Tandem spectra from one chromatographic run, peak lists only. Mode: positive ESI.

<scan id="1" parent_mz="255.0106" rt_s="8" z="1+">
<mz>50.016 51.023 53.039 55.935 56.965 57.070 73.991 74.975 92.002 92.986 95.049 213.984 214.090 231.995 232.998 250.006 251.008 255.011</mz>
<RelativeIntensity>3 5 3 6 100 3 5 4 3 3 3 4 3 39 2 42 3 4</RelativeIntensity>
</scan>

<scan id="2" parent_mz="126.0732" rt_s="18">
<mz>56.965 71.952 84.960 93.037 102.970 120.981</mz>
<RelativeIntensity>100 11 58 6 23 14</RelativeIntensity>
</scan>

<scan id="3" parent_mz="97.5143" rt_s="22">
<mz>55.935 56.943 56.965 61.917 72.937 87.004 89.951 90.948</mz>
<RelativeIntensity>100 12 73 5 85 5 5 32</RelativeIntensity>
</scan>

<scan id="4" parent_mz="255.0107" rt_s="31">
<mz>51.023 56.965 73.992 79.945 209.832 214.089 231.996 250.006</mz>
<RelativeIntensity>5 100 4 4 4 4 28 29</RelativeIntensity>
</scan>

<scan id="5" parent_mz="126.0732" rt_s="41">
<mz>56.965 71.952 84.960 93.037 102.970 120.981</mz>
<RelativeIntensity>100 10 67 10 26 14</RelativeIntensity>
</scan>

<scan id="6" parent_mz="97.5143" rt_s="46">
<mz>55.935 56.943 56.965 72.937 90.948</mz>
<RelativeIntensity>100 11 86 61 31</RelativeIntensity>
</scan>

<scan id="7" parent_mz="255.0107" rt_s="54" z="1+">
<mz>53.003 56.965 72.010 73.991 74.976 76.978 95.049 231.995 250.005</mz>
<RelativeIntensity>3 100 3 6 4 3 5 34 33</RelativeIntensity>
</scan>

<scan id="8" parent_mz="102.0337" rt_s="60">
<mz>53.003 55.055 56.965 58.065 60.045 60.958 71.952 74.096 78.997 79.018 84.960 85.029 97.008</mz>
<RelativeIntensity>2 4 100 11 2 4 3 3 4 3 10 4 52</RelativeIntensity>
</scan>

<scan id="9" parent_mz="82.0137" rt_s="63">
<mz>56.965 58.998 67.889 71.029 77.008 80.034</mz>
<RelativeIntensity>100 25 3 6 17 4</RelativeIntensity>
</scan>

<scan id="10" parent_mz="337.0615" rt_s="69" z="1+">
<mz>62.982 72.081 80.948 92.971 120.856 132.003 138.053 146.019 159.945 175.045 178.009 189.060 203.077 204.024 217.058 233.052 279.057 337.062</mz>
<RelativeIntensity>8 2 3 2 1 16 6 6 2 3 3 2 4 4 2 3 3 100</RelativeIntensity>
</scan>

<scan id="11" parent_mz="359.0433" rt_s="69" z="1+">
<mz>62.982 82.884 96.922 132.003 138.052 146.019 160.034 195.794 199.990 204.024 226.006 232.897 255.032 257.049 269.049 301.038 319.829 359.043</mz>
<RelativeIntensity>18 1 15 7 2 2 2 1 9 7 2 2 3 2 18 6 2 100</RelativeIntensity>
</scan>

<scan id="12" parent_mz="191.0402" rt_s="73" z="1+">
<mz>57.017 62.982 173.030 174.013 191.040</mz>
<RelativeIntensity>2 12 12 3 100</RelativeIntensity>
</scan>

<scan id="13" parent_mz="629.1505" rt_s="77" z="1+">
<mz>62.982 132.003 315.080 337.062 338.064 629.152</mz>
<RelativeIntensity>7 6 18 100 6 14</RelativeIntensity>
</scan>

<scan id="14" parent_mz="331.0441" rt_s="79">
<mz>56.965 71.952 141.929 243.064 287.055 305.065</mz>
<RelativeIntensity>100 3 2 3 11 3</RelativeIntensity>
</scan>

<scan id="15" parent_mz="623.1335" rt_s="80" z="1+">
<mz>56.965 123.091 287.055 305.066 331.045 332.047 623.135</mz>
<RelativeIntensity>100 2 6 3 49 3 13</RelativeIntensity>
</scan>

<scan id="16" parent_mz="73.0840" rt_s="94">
<mz>53.003 53.039 55.055 56.050 56.058 57.058</mz>
<RelativeIntensity>4 4 100 21 7 28</RelativeIntensity>
</scan>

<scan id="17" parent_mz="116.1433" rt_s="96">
<mz>53.003 55.018 55.055 56.058 56.965 57.070 57.935 70.065 71.068 74.931 85.101 97.008 116.144</mz>
<RelativeIntensity>9 2 3 3 9 3 4 100 2 3 2 3 15</RelativeIntensity>
</scan>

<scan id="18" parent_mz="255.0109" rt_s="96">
<mz>51.023 56.965 73.991 91.961 95.049 209.818 231.997 250.006</mz>
<RelativeIntensity>7 100 4 4 5 5 30 24</RelativeIntensity>
</scan>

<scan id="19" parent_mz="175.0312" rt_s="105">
<mz>55.935 56.965 70.065 84.960 97.008 102.969 119.001 125.003 165.007</mz>
<RelativeIntensity>6 100 5 18 20 4 8 5 5</RelativeIntensity>
</scan>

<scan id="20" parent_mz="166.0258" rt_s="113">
<mz>50.016 51.023 53.003 56.050 56.965 57.070 73.991 84.960 88.883 102.970 139.116</mz>
<RelativeIntensity>6 3 4 4 100 25 5 20 2 5 3</RelativeIntensity>
</scan>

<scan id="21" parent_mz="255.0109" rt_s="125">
<mz>51.023 56.965 62.893 73.991 95.049 231.995 250.006</mz>
<RelativeIntensity>5 100 3 7 5 24 24</RelativeIntensity>
</scan>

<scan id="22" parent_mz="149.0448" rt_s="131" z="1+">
<mz>56.965 62.990 63.943 65.039 75.026 79.021 81.000 91.058 93.037 96.994 97.008 101.081 149.045</mz>
<RelativeIntensity>25 15 12 26 12 18 46 42 100 15 26 11 46</RelativeIntensity>
</scan>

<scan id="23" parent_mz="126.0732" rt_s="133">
<mz>56.965 71.952 84.960 93.037 102.970 120.981</mz>
<RelativeIntensity>100 8 58 11 20 13</RelativeIntensity>
</scan>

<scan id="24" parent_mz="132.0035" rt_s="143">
<mz>53.003 55.935 56.965 58.065 72.937 86.096 87.100 88.022 90.948 97.008 99.003 108.958 122.019 125.961</mz>
<RelativeIntensity>3 16 2 2 17 100 3 4 11 18 4 3 12 2</RelativeIntensity>
</scan>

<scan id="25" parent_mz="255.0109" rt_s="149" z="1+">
<mz>50.015 51.023 53.039 56.965 57.070 73.991 74.975 92.002 92.986 95.049 141.000 158.027 213.985 214.090 231.995 232.997 250.006 255.011</mz>
<RelativeIntensity>3 8 3 100 4 6 5 2 3 4 3 4 4 3 37 2 37 6</RelativeIntensity>
</scan>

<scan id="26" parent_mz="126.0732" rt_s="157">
<mz>56.965 71.952 75.026 84.960 93.037 102.970 120.981</mz>
<RelativeIntensity>100 11 3 65 15 21 12</RelativeIntensity>
</scan>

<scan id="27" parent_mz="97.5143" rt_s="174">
<mz>52.959 55.935 56.965 63.905 72.937 79.052 90.948</mz>
<RelativeIntensity>3 85 100 3 46 3 26</RelativeIntensity>
</scan>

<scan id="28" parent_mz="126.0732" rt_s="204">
<mz>56.965 71.952 84.960 93.037 102.970 120.981</mz>
<RelativeIntensity>100 10 62 17 22 12</RelativeIntensity>
</scan>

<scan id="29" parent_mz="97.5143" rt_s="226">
<mz>53.940 55.935 56.942 56.965 72.937 90.948</mz>
<RelativeIntensity>3 60 3 100 32 16</RelativeIntensity>
</scan>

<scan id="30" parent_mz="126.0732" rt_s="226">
<mz>56.965 71.952 75.026 84.960 93.037 102.970 120.981</mz>
<RelativeIntensity>100 10 3 66 16 22 11</RelativeIntensity>
</scan>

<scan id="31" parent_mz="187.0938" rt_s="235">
<mz>50.016 53.002 55.055 55.935 56.965 57.070 72.937 73.991 187.094</mz>
<RelativeIntensity>5 5 5 45 100 61 11 18 58</RelativeIntensity>
</scan>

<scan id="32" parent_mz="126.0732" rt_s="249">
<mz>56.965 71.952 84.960 93.037 102.970 120.981</mz>
<RelativeIntensity>100 10 61 21 23 10</RelativeIntensity>
</scan>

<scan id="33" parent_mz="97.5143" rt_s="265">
<mz>51.921 55.935 56.965 72.937 80.009 80.901 90.948</mz>
<RelativeIntensity>2 46 100 33 2 2 14</RelativeIntensity>
</scan>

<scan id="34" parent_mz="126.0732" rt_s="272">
<mz>56.965 71.952 75.026 79.021 84.960 93.037 102.970 120.981</mz>
<RelativeIntensity>100 11 3 4 65 26 22 13</RelativeIntensity>
</scan>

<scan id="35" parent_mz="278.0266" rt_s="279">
<mz>55.082 56.965 73.991 139.086 231.996 250.005 255.011</mz>
<RelativeIntensity>4 100 8 5 37 47 11</RelativeIntensity>
</scan>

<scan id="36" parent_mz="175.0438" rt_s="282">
<mz>53.003 53.039 53.939 55.935 56.965 57.070 58.065 60.045 74.976 78.097 84.960 97.008 125.002 141.853 150.991 175.046</mz>
<RelativeIntensity>2 3 2 19 100 5 2 2 4 2 2 21 11 2 2 2</RelativeIntensity>
</scan>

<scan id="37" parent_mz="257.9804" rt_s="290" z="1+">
<mz>50.986 56.965 57.936 60.958 62.982 97.008 125.936 126.943 194.019 218.153 234.951 252.002 257.981</mz>
<RelativeIntensity>3 29 3 5 100 13 15 4 95 5 24 4 56</RelativeIntensity>
</scan>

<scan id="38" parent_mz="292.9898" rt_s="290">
<mz>55.935 56.965 66.098 86.060 108.111 114.055 132.066 160.060 178.017 180.033 196.028 198.043 224.023 250.141 287.984</mz>
<RelativeIntensity>3 100 2 3 3 3 5 16 5 5 19 5 13 3 27</RelativeIntensity>
</scan>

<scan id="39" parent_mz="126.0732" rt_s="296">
<mz>56.965 71.952 79.021 84.960 93.037 102.970 120.981</mz>
<RelativeIntensity>100 9 4 60 32 22 11</RelativeIntensity>
</scan>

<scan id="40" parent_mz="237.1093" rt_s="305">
<mz>56.965 73.991 231.995 237.109</mz>
<RelativeIntensity>100 7 21 11</RelativeIntensity>
</scan>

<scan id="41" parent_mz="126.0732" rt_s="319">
<mz>56.965 71.952 75.026 79.021 84.960 93.037 102.970 120.981</mz>
<RelativeIntensity>100 11 4 5 72 38 25 12</RelativeIntensity>
</scan>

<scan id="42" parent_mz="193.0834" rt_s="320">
<mz>51.023 55.919 56.050 56.965 58.066 67.054 70.065 79.054 91.054 107.049 135.044 193.084</mz>
<RelativeIntensity>25 14 18 40 12 20 16 16 22 23 19 100</RelativeIntensity>
</scan>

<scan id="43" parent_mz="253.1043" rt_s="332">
<mz>55.935 56.965 70.084 150.915 237.916 253.105</mz>
<RelativeIntensity>14 14 5 6 6 100</RelativeIntensity>
</scan>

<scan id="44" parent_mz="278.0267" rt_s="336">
<mz>50.904 56.965 70.059 141.100 231.995 236.071 250.006 255.012</mz>
<RelativeIntensity>3 100 3 3 40 8 43 7</RelativeIntensity>
</scan>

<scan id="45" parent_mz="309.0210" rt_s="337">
<mz>51.957 56.965 66.001 67.097 107.119 150.934 181.017 184.005 199.027 200.029 217.039 262.990 281.000 286.005 290.739</mz>
<RelativeIntensity>4 100 4 4 5 6 10 22 79 6 9 51 66 12 7</RelativeIntensity>
</scan>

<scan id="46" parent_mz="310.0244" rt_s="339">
<mz>56.965 91.922 91.927 149.823 165.993 181.017 183.033 184.004 199.028 201.043 205.935 217.039 244.978 262.989 281.000 282.004 286.007 304.015</mz>
<RelativeIntensity>100 6 4 4 5 16 4 26 72 9 4 8 4 40 47 8 9 6</RelativeIntensity>
</scan>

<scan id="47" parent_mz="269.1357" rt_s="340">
<mz>52.925 56.965 94.047 125.037 181.083 184.004 199.027 213.893 256.085 262.989 269.136</mz>
<RelativeIntensity>6 100 6 6 7 32 50 6 6 29 12</RelativeIntensity>
</scan>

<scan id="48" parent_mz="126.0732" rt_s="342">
<mz>56.965 71.952 75.026 79.021 84.960 93.037 102.970 120.981 126.073</mz>
<RelativeIntensity>100 12 8 5 69 49 24 10 2</RelativeIntensity>
</scan>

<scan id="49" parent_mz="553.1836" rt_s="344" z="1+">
<mz>55.954 61.974 62.982 77.969 103.985 118.971 162.998 165.820 457.864 553.185</mz>
<RelativeIntensity>2 5 16 3 4 9 2 3 3 100</RelativeIntensity>
</scan>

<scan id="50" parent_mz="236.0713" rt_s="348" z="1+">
<mz>56.965 62.977 73.991 178.928 231.937 231.996</mz>
<RelativeIntensity>100 6 8 6 7 14</RelativeIntensity>
</scan>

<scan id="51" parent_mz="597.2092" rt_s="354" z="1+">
<mz>61.974 62.982 77.969 86.898 103.984 118.972 125.156 597.211</mz>
<RelativeIntensity>5 24 6 5 8 31 5 100</RelativeIntensity>
</scan>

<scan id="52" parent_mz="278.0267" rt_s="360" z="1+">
<mz>56.965 73.991 79.054 149.024 195.973 231.995 236.072 250.006</mz>
<RelativeIntensity>100 4 4 5 4 40 7 36</RelativeIntensity>
</scan>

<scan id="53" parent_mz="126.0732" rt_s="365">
<mz>56.965 71.952 75.026 79.021 84.960 93.037 94.036 102.970 120.981 126.073</mz>
<RelativeIntensity>100 9 8 6 68 59 3 20 8 5</RelativeIntensity>
</scan>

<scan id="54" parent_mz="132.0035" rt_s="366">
<mz>53.003 55.935 56.965 72.937 82.875 86.096 88.021 90.948 97.008 99.003 122.019</mz>
<RelativeIntensity>12 49 52 47 7 12 8 36 100 37 39</RelativeIntensity>
</scan>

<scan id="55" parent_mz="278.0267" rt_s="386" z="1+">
<mz>56.965 73.991 95.085 231.995 236.072 250.005 255.011</mz>
<RelativeIntensity>100 5 4 38 4 40 5</RelativeIntensity>
</scan>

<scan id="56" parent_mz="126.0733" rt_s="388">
<mz>56.965 71.952 75.026 79.021 84.960 93.037 94.036 95.016 102.970 120.981 126.074</mz>
<RelativeIntensity>100 10 10 5 69 63 2 4 18 10 6</RelativeIntensity>
</scan>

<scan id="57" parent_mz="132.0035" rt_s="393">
<mz>55.935 56.965 60.958 69.092 72.937 72.941 86.096 88.022 90.948 97.007 99.003 122.019</mz>
<RelativeIntensity>40 92 7 6 61 8 39 10 45 100 41 72</RelativeIntensity>
</scan>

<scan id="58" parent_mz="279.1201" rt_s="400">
<mz>55.976 56.965 57.025 118.888 149.022 166.054 231.995 250.006 279.121</mz>
<RelativeIntensity>5 100 4 5 8 7 49 42 72</RelativeIntensity>
</scan>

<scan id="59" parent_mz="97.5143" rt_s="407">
<mz>55.935 56.965 72.937 90.948</mz>
<RelativeIntensity>22 100 16 8</RelativeIntensity>
</scan>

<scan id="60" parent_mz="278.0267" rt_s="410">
<mz>56.965 70.044 73.992 107.843 117.911 121.956 122.047 231.995 236.071 250.005</mz>
<RelativeIntensity>100 3 3 3 2 3 3 44 6 33</RelativeIntensity>
</scan>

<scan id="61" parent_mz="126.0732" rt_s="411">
<mz>56.965 71.952 75.026 79.021 84.960 93.037 102.970 120.981</mz>
<RelativeIntensity>100 9 7 5 71 38 18 12</RelativeIntensity>
</scan>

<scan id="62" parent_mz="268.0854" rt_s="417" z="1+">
<mz>56.965 57.070 71.952 87.060 142.899 171.032 189.044 201.044 227.059 245.069 263.079</mz>
<RelativeIntensity>100 4 5 4 5 10 18 6 11 51 38</RelativeIntensity>
</scan>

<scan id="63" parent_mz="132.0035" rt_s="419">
<mz>53.002 55.935 56.965 62.929 72.937 78.997 79.090 86.096 90.903 90.948 97.008 99.003 108.958 113.964 122.019</mz>
<RelativeIntensity>9 34 20 8 45 10 7 31 8 40 100 32 9 8 52</RelativeIntensity>
</scan>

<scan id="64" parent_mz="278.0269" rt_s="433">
<mz>56.965 73.991 91.923 231.995 236.072 250.006 255.011 273.883</mz>
<RelativeIntensity>100 4 7 41 14 32 6 3</RelativeIntensity>
</scan>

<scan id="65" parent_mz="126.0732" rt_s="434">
<mz>56.965 71.952 84.960 93.037 102.970 120.981</mz>
<RelativeIntensity>100 11 62 10 26 13</RelativeIntensity>
</scan>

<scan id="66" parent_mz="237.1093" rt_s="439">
<mz>56.965 73.991 131.028 231.995</mz>
<RelativeIntensity>100 5 4 27</RelativeIntensity>
</scan>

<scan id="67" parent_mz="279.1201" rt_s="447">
<mz>56.965 91.035 93.080 209.986 231.995 250.007 272.171 279.121</mz>
<RelativeIntensity>100 5 5 6 31 47 7 32</RelativeIntensity>
</scan>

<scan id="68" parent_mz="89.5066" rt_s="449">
<mz>55.935 56.965 65.012 72.937</mz>
<RelativeIntensity>54 100 3 34</RelativeIntensity>
</scan>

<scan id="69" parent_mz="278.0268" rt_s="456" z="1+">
<mz>56.965 73.991 133.140 231.995 236.071 250.005 255.013</mz>
<RelativeIntensity>100 6 3 30 7 36 5</RelativeIntensity>
</scan>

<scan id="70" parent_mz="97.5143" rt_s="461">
<mz>55.935 56.965 72.937 90.948</mz>
<RelativeIntensity>16 100 12 6</RelativeIntensity>
</scan>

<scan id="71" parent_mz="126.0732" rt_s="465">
<mz>56.965 71.952 84.960 93.037 102.970 120.981</mz>
<RelativeIntensity>100 11 61 8 22 13</RelativeIntensity>
</scan>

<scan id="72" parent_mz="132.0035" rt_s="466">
<mz>55.935 56.965 72.937 86.096 88.021 90.947 97.008 99.003 110.878 118.078 122.019</mz>
<RelativeIntensity>37 24 34 11 10 13 100 34 7 6 40</RelativeIntensity>
</scan>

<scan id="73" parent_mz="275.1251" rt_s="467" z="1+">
<mz>56.853 56.965 60.103 69.791 125.463 156.234 191.938 275.125</mz>
<RelativeIntensity>3 10 4 4 4 4 4 100</RelativeIntensity>
</scan>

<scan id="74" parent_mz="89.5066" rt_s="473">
<mz>50.404 55.935 56.965 61.306 62.372 64.317 66.430 72.937 82.523</mz>
<RelativeIntensity>3 44 100 3 5 3 3 25 4</RelativeIntensity>
</scan>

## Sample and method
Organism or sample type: Homo sapiens
MS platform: Q Exactive
Material: plasma
Clinical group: first episode psychosis
Study: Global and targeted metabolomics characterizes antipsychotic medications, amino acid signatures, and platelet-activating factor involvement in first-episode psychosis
